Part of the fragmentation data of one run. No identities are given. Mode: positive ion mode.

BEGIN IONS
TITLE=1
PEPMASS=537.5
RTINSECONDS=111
56.8 7
84.6 100
86.6 16
102.4 71
122.3 7
129.2 5
130.2 14
132.3 5
133.3 4
148.1 14
154.1 5
167.0 10
168.0 5
194.9 11
212.9 10
230.8 21
240.8 29
258.8 70
259.8 9
276.9 13
308.0 4
370.3 5
END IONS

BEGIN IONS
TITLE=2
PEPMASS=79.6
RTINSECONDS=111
46.8 4
62.7 7
63.7 31
64.7 100
79.6 18
79.6 53
END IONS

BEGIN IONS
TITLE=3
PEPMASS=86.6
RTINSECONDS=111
53.8 2
56.8 19
57.8 42
58.8 10
58.8 1
67.7 2
69.7 23
70.7 5
70.7 3
71.7 8
86.6 10
86.6 100
END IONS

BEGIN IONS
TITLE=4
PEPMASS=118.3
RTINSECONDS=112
53.8 6
55.8 21
56.8 7
57.8 6
58.8 45
59.8 12
59.8 35
72.7 93
73.7 17
74.6 9
83.6 8
91.5 21
103.4 10
118.3 9
118.3 100
END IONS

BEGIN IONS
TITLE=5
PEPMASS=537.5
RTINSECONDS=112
56.8 7
84.6 100
85.6 5
85.6 5
102.4 82
103.4 5
122.3 7
129.2 4
130.2 18
148.1 24
156.1 4
167.0 8
168.0 9
194.9 13
212.9 11
230.8 24
240.8 34
241.8 7
258.8 60
276.9 4
352.2 6
388.5 6
END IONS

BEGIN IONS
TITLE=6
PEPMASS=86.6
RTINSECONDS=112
52.8 5
54.8 2
56.8 19
57.8 85
58.8 3
67.7 2
68.7 3
69.7 3
69.7 46
70.7 12
71.7 6
86.6 6
86.6 100
END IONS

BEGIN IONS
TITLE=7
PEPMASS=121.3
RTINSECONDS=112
51.8 31
55.8 4
62.7 5
63.7 5
65.7 14
66.7 3
75.6 5
77.6 67
79.6 5
79.6 4
91.5 56
93.5 35
94.5 5
103.4 100
105.4 35
121.3 49
END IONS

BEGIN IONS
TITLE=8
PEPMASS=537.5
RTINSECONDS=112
56.8 6
81.6 3
84.6 100
85.6 7
85.6 3
102.4 53
103.4 5
130.2 11
132.3 3
148.1 13
167.0 4
194.9 11
212.9 11
230.8 17
240.8 44
241.8 3
258.8 65
259.8 6
276.9 8
277.9 3
352.2 4
370.3 6
END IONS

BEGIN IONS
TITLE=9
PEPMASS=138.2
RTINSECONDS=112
51.8 10
55.8 7
65.7 9
77.6 38
82.6 8
91.5 13
92.5 5
93.5 27
94.5 12
103.4 22
105.4 17
110.4 25
119.3 23
120.3 5
121.3 100
122.3 9
138.2 10
END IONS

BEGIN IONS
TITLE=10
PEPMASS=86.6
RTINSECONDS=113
45.9 6
52.8 5
53.8 5
56.8 100
57.4 2
57.8 86
57.9 2
58.8 24
59.8 5
68.7 3
69.7 82
70.7 11
70.7 4
71.7 9
86.6 13
86.6 92
END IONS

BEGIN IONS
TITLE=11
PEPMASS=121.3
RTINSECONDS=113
51.8 16
53.8 8
56.8 6
65.7 8
66.7 4
77.6 75
79.6 4
91.5 45
92.5 5
93.5 31
95.5 6
103.4 100
104.4 8
105.4 46
106.4 5
121.3 86
END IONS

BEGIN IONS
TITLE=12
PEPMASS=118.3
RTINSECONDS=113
51.8 10
55.8 36
57.3 5
58.8 81
59.7 9
59.8 28
65.7 21
72.6 5
72.7 95
73.7 14
83.6 8
91.5 25
118.3 12
118.3 100
END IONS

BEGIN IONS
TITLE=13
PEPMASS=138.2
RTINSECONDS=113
51.8 12
55.8 9
65.7 4
77.6 18
78.6 4
82.6 5
91.5 13
93.5 11
94.5 15
95.5 5
103.4 14
105.4 9
110.4 18
119.3 21
121.3 100
122.3 8
138.2 16
END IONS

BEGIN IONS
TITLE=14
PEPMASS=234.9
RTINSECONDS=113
54.8 2
56.8 2
70.7 27
81.6 5
82.6 10
83.6 11
84.6 2
93.5 6
95.5 2
110.4 70
111.4 3
121.3 2
123.3 2
138.2 7
146.1 5
154.1 1
162.1 6
166.0 9
206.9 11
207.9 1
216.9 7
234.9 100
END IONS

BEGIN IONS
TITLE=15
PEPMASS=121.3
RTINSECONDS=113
51.8 32
52.8 5
56.8 5
65.7 21
75.6 5
77.6 100
78.6 5
91.5 43
93.5 29
94.5 9
103.4 86
105.4 50
105.4 4
106.4 12
119.3 4
121.3 62
END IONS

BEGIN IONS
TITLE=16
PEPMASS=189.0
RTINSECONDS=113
55.8 27
56.8 5
57.8 6
69.7 7
70.7 6
72.7 100
73.7 5
84.6 20
86.6 84
87.6 5
102.4 7
116.3 5
117.3 6
118.3 68
130.2 26
130.2 5
140.1 5
143.2 6
154.1 5
169.0 9
171.0 21
189.0 68
END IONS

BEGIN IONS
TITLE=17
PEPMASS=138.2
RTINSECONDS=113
51.8 3
52.8 3
55.8 7
65.7 4
67.7 5
77.6 27
82.6 5
91.5 16
93.5 27
94.5 19
103.4 19
105.4 16
110.4 17
119.3 29
121.3 100
122.3 3
135.2 2
138.2 8
END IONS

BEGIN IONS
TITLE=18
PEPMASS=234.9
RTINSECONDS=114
56.8 3
66.7 2
70.7 27
81.6 5
82.6 11
83.6 11
86.6 2
87.6 2
93.5 6
98.5 2
110.4 71
111.4 3
121.3 3
132.3 2
138.2 6
146.1 8
154.1 2
162.1 7
166.0 7
206.9 10
216.9 6
234.9 100
END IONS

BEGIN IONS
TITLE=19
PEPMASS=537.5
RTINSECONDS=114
56.8 5
84.6 100
85.6 5
85.6 4
102.4 73
122.3 6
129.2 4
130.2 7
148.1 14
167.0 15
194.9 10
212.9 17
230.8 19
240.8 33
241.8 4
258.8 68
259.8 4
276.9 11
342.2 4
352.2 4
370.3 4
388.5 3
END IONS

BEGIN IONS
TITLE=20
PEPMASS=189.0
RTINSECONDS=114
53.8 6
54.8 6
55.8 28
56.8 5
57.8 11
72.7 100
73.7 9
84.6 27
86.6 65
91.5 5
117.3 12
118.3 18
118.3 57
129.1 4
130.2 10
131.2 6
142.2 9
169.0 9
171.0 24
171.0 3
172.0 4
188.9 72
END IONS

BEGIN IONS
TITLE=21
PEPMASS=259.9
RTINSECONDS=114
56.8 9
57.8 2
67.7 2
69.7 5
84.6 10
84.6 87
85.6 4
86.6 100
101.5 3
129.3 4
130.2 10
130.3 3
132.3 32
147.1 4
147.2 2
148.1 4
194.9 2
212.9 6
213.9 3
242.9 2
END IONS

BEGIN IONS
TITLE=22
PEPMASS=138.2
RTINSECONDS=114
51.8 5
55.8 8
65.7 8
77.6 27
91.5 13
93.5 19
94.5 11
94.5 5
95.5 6
103.4 27
105.4 17
110.4 18
119.3 20
120.3 6
121.3 100
122.3 11
138.2 14
END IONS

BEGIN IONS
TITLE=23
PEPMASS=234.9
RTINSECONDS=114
56.8 2
70.7 20
71.7 2
81.6 5
82.6 10
83.6 11
86.6 2
93.5 6
95.5 2
98.5 2
110.4 64
111.4 4
123.3 1
138.2 5
146.1 4
149.1 1
162.1 8
166.0 10
206.9 8
207.9 2
216.9 5
234.9 100
END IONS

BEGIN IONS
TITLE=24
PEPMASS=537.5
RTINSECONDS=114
56.8 7
84.6 100
85.6 4
85.6 5
102.4 68
103.4 3
122.3 8
129.2 5
130.2 18
148.1 25
167.0 9
168.0 3
194.9 6
212.9 14
230.8 21
240.8 36
241.8 4
258.8 64
259.8 4
276.9 7
352.2 4
388.5 4
END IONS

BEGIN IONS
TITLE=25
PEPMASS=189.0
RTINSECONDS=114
55.8 4
55.8 10
69.7 18
72.7 100
83.6 4
84.6 13
86.6 25
87.6 4
88.5 4
89.5 5
91.5 12
117.3 4
118.3 7
118.3 40
130.2 12
143.1 4
143.2 6
148.1 4
168.0 6
170.0 6
171.0 15
189.0 37
END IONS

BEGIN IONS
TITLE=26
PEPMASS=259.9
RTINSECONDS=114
56.8 10
69.7 6
84.6 9
84.6 100
85.6 5
86.6 78
101.5 3
129.3 3
130.2 9
130.3 2
132.3 23
147.1 5
147.2 7
194.9 3
212.9 5
END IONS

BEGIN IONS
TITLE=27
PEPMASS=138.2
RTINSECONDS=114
51.8 8
55.8 3
77.6 29
91.5 10
92.5 3
92.5 6
93.5 25
94.5 6
95.5 5
103.4 27
105.4 12
110.4 11
119.3 13
120.3 4
121.3 100
122.3 10
138.2 5
END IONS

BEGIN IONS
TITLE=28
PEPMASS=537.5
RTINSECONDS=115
56.8 8
84.6 91
85.6 5
102.4 100
103.4 5
122.3 6
129.2 6
130.2 17
148.1 41
167.0 9
168.0 4
194.9 6
212.9 18
230.8 28
240.8 57
241.8 5
258.8 90
259.8 9
276.9 18
342.2 4
370.3 7
388.5 5
END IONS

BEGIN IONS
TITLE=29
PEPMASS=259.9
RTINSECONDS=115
55.8 3
56.8 13
69.7 4
84.6 6
84.6 100
85.6 3
86.6 88
87.6 3
101.5 3
129.3 4
130.2 8
132.3 32
147.1 7
148.1 6
212.9 5
END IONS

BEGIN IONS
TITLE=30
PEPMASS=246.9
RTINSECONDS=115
56.8 14
57.8 7
69.7 5
72.7 63
73.7 5
83.6 14
84.6 100
84.6 6
85.6 7
86.6 70
87.6 6
102.4 46
118.3 36
119.3 7
132.3 6
133.2 8
176.9 4
183.0 34
183.9 3
184.0 5
206.8 3
228.9 10
END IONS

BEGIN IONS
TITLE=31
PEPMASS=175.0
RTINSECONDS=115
55.8 11
57.8 6
70.7 7
72.7 100
72.9 2
76.6 6
79.6 5
79.6 5
85.6 4
89.5 5
102.5 3
112.4 3
113.4 3
118.3 32
128.3 4
129.3 7
139.1 3
141.2 4
END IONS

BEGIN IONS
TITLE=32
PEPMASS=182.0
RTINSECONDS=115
65.7 10
77.6 21
91.5 61
92.5 4
95.5 10
105.4 7
107.4 10
109.4 3
117.3 3
119.3 46
120.3 3
121.3 3
123.3 62
124.3 5
136.2 100
137.2 13
147.1 14
165.0 17
END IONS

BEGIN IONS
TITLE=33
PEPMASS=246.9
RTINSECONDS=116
55.8 11
56.8 16
57.8 4
70.7 6
72.7 50
83.6 8
84.6 100
84.6 5
85.6 7
86.6 63
87.6 5
99.5 4
102.4 32
118.3 52
133.2 4
134.2 4
138.2 3
183.0 31
184.0 4
185.0 5
202.9 3
228.9 9
END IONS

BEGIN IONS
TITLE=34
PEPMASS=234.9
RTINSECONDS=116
56.8 1
70.7 25
81.6 6
82.6 13
83.6 11
93.5 7
95.5 2
110.4 65
111.4 3
123.3 2
138.2 5
146.1 1
149.1 2
154.1 1
162.1 9
166.0 7
206.9 11
207.9 2
216.9 4
234.9 100
END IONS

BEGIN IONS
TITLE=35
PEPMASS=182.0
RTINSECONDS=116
65.7 12
67.7 4
77.6 33
91.5 90
92.5 6
94.5 9
95.5 21
103.4 4
105.4 9
107.4 17
108.4 4
119.3 52
123.3 69
124.3 11
136.2 100
137.2 7
147.1 18
165.0 13
END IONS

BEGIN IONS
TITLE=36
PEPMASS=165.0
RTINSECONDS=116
51.8 11
75.1 8
77.6 33
78.6 13
91.5 34
94.5 16
94.5 9
95.5 86
103.4 12
105.4 27
118.3 11
119.3 16
120.3 35
123.3 100
124.3 46
136.2 11
138.2 11
147.1 32
147.1 6
149.1 28
END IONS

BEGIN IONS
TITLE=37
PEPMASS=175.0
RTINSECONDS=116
55.8 12
57.8 3
68.7 2
70.7 9
70.7 2
72.7 100
73.7 14
84.6 6
106.4 4
112.3 4
115.4 2
116.3 3
118.3 30
129.3 9
130.2 3
130.3 3
145.1 5
175.0 3
175.0 2
END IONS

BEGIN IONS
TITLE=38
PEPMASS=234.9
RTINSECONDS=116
70.7 20
71.7 1
81.6 6
82.6 13
83.6 11
93.5 3
110.4 62
111.4 2
121.3 2
138.2 4
146.1 3
162.1 8
166.0 9
206.9 10
216.9 4
217.9 1
234.9 100
END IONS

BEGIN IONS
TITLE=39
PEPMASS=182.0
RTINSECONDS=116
51.8 5
65.7 18
77.6 33
91.5 76
92.5 5
94.5 5
95.5 18
105.4 12
107.4 13
118.3 5
119.3 31
120.3 4
123.3 59
124.3 5
136.2 100
137.2 7
147.1 11
165.0 8
END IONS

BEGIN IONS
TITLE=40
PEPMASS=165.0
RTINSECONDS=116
51.8 9
52.8 11
65.7 10
66.7 11
67.7 8
77.6 48
91.5 14
92.5 7
92.5 6
95.5 100
96.5 7
103.4 8
109.4 7
119.3 62
123.3 62
124.3 7
138.2 7
147.1 7
149.1 12
END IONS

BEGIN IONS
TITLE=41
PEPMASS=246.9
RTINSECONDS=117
55.8 4
56.8 29
57.8 4
69.7 19
72.7 50
73.7 5
83.6 7
84.6 100
86.6 86
87.6 4
101.5 3
102.4 31
118.3 47
130.2 6
138.2 9
155.1 3
183.0 44
184.0 6
184.0 9
200.9 4
227.9 5
228.9 7
END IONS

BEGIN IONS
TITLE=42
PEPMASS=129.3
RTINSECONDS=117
56.8 18
70.7 3
72.7 9
73.6 4
83.6 4
84.6 100
84.6 16
86.5 3
95.5 5
103.4 5
104.1 2
113.3 5
END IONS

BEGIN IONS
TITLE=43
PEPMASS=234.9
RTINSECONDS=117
56.8 1
70.7 20
81.6 5
82.6 11
83.6 9
93.5 5
110.4 60
111.4 3
121.3 2
138.2 4
146.1 2
162.1 9
166.0 7
206.9 10
216.9 3
234.9 100
END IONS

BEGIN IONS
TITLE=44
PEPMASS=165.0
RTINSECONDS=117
51.8 26
53.8 13
54.8 15
65.7 20
77.6 37
78.6 12
92.5 16
95.5 100
103.4 11
105.4 29
118.3 12
119.3 53
120.3 18
123.3 46
124.3 22
129.2 17
146.1 11
147.1 10
149.1 15
149.1 5
END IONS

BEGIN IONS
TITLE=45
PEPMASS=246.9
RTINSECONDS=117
55.8 8
56.8 16
57.8 6
69.7 6
72.7 50
73.7 2
83.6 3
84.6 62
84.6 3
85.6 3
85.6 4
86.6 100
87.6 5
102.4 14
118.3 29
119.3 4
155.1 4
183.0 49
184.0 2
184.0 4
200.9 4
228.9 3
END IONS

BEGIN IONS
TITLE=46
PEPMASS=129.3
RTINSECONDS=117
56.8 10
67.7 4
72.7 4
83.5 5
84.6 100
84.6 18
102.5 2
END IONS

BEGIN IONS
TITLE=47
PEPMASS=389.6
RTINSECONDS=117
70.7 3
84.6 6
84.6 100
85.6 4
86.6 30
87.6 3
101.5 8
125.3 2
129.3 44
130.2 2
130.3 5
132.3 21
197.0 12
240.8 2
241.9 4
257.9 3
260.9 3
371.5 2
389.6 6
END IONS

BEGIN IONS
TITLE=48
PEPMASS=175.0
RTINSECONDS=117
55.8 5
57.8 3
72.7 100
73.7 5
105.4 3
118.3 42
129.3 19
END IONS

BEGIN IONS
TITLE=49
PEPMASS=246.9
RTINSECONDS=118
55.8 6
56.8 12
69.7 6
72.7 46
83.6 9
84.6 69
84.6 4
85.6 8
86.6 100
87.6 3
90.5 2
101.5 4
102.4 22
116.3 4
118.3 39
132.3 4
148.1 2
183.0 30
184.0 3
227.9 5
228.9 3
END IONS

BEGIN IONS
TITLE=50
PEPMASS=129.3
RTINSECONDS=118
72.7 17
82.6 3
84.5 11
84.6 100
84.6 63
85.5 4
89.5 7
89.5 10
117.3 4
129.1 5
END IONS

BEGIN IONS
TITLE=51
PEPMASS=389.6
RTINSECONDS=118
56.8 3
69.7 2
70.7 3
84.6 10
84.6 100
85.6 4
86.6 34
101.5 9
112.4 4
129.3 47
130.3 2
132.3 16
147.1 3
148.1 3
165.0 2
197.0 11
214.0 4
224.9 3
260.9 3
389.6 5
END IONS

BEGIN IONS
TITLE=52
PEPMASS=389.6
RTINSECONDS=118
56.8 4
69.7 4
70.7 4
84.6 8
84.6 100
85.6 6
86.6 29
101.5 19
102.5 3
129.3 82
130.2 4
130.3 9
132.3 24
147.1 7
148.1 4
197.0 10
214.0 4
215.0 3
240.8 4
241.9 7
257.9 6
389.6 6
END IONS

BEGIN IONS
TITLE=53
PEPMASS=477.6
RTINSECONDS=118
56.8 10
70.7 9
72.7 46
82.6 10
84.6 19
84.6 9
86.6 8
88.5 9
102.4 28
127.3 13
133.2 21
142.2 22
152.1 8
180.9 9
187.0 100
188.0 11
198.9 12
200.9 8
214.9 25
226.8 28
243.8 71
261.9 13
END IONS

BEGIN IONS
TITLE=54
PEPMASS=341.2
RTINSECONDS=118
69.7 5
70.7 100
72.7 8
84.6 6
86.6 31
98.5 11
101.5 7
115.4 6
126.3 5
130.2 20
131.2 5
132.3 17
135.7 6
147.1 16
179.0 8
194.9 11
194.9 6
211.8 5
211.9 6
226.9 17
243.9 70
341.2 5
END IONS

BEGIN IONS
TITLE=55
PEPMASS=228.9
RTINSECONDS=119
55.8 11
56.8 9
67.7 11
68.7 11
70.7 51
72.7 100
77.6 8
83.6 16
84.6 92
84.6 19
85.6 8
86.6 17
93.5 12
96.5 8
99.4 14
118.3 55
143.1 14
149.1 14
183.0 38
184.0 53
210.9 9
228.9 10
END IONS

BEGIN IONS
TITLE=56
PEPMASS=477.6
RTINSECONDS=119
72.7 49
74.7 11
82.6 14
84.6 53
86.6 11
88.5 10
98.4 10
102.4 49
127.3 13
129.3 13
132.3 10
133.2 24
142.2 20
152.1 11
187.0 100
188.0 18
198.9 10
214.9 47
225.8 12
226.8 28
243.8 35
244.8 11
END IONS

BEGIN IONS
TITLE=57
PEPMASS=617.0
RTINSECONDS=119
76.6 23
84.6 38
85.6 24
86.6 33
109.4 23
112.4 39
130.2 34
153.1 25
155.1 33
159.0 24
176.9 41
178.9 29
184.9 56
187.0 24
210.8 29
230.8 76
234.8 27
242.8 27
355.2 100
409.7 27
485.6 33
540.5 46
END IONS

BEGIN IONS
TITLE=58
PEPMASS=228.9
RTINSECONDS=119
55.8 21
70.7 29
72.7 92
84.6 100
84.6 9
85.6 8
85.6 12
86.6 14
96.5 8
99.5 8
110.4 12
118.3 42
127.3 18
129.3 12
130.3 9
132.3 16
147.0 7
183.0 33
184.0 29
188.8 8
210.9 29
228.9 7
END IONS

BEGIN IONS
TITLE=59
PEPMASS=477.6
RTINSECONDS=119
70.7 6
72.7 57
84.6 48
84.6 9
86.6 18
87.6 9
88.5 7
102.4 26
124.3 7
127.3 10
133.2 12
135.2 7
152.1 8
187.0 100
188.0 24
214.9 42
215.9 7
225.8 8
226.8 31
234.9 7
243.8 31
244.8 8
END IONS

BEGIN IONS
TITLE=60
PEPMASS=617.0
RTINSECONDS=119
76.6 33
84.6 100
85.6 41
112.4 49
130.2 26
132.1 22
142.1 26
155.1 28
162.0 27
176.9 26
178.9 24
184.9 50
208.8 23
230.8 72
255.8 25
287.8 18
307.9 20
355.2 90
485.6 40
540.5 25
598.6 21
617.0 26
END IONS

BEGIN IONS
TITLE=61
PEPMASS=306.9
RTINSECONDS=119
59.8 26
72.7 62
76.6 40
76.6 16
84.6 100
85.6 15
86.6 52
91.5 16
114.3 15
116.3 13
118.3 34
119.3 15
129.3 59
130.2 49
131.2 15
132.1 8
136.2 23
142.1 9
162.0 17
175.0 41
176.9 10
230.8 9
END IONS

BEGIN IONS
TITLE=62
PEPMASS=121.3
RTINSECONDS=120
51.8 7
55.8 3
65.7 5
77.6 70
78.6 9
91.5 63
93.5 67
94.5 3
94.5 3
95.5 6
102.4 5
103.4 98
104.4 6
105.4 39
106.4 2
121.3 100
END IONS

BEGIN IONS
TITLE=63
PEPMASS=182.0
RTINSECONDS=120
65.7 13
77.6 17
91.5 70
92.5 5
93.5 3
94.5 3
95.5 16
105.4 10
107.4 14
118.3 5
119.3 44
120.3 3
123.3 63
124.3 6
136.2 100
137.2 9
147.1 11
165.0 6
END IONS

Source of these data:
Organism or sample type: Pseudomonas aeruginosa
Instrument: timsTOF Pro
Run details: method: reversed-phase C18 LC-MS, ESI positive, timsTOF Pro; medium: LB medium; time: grown to OD600 about 2; material: bacterial cell pellet; extract: methanol; strain: isolate MHH16050
Data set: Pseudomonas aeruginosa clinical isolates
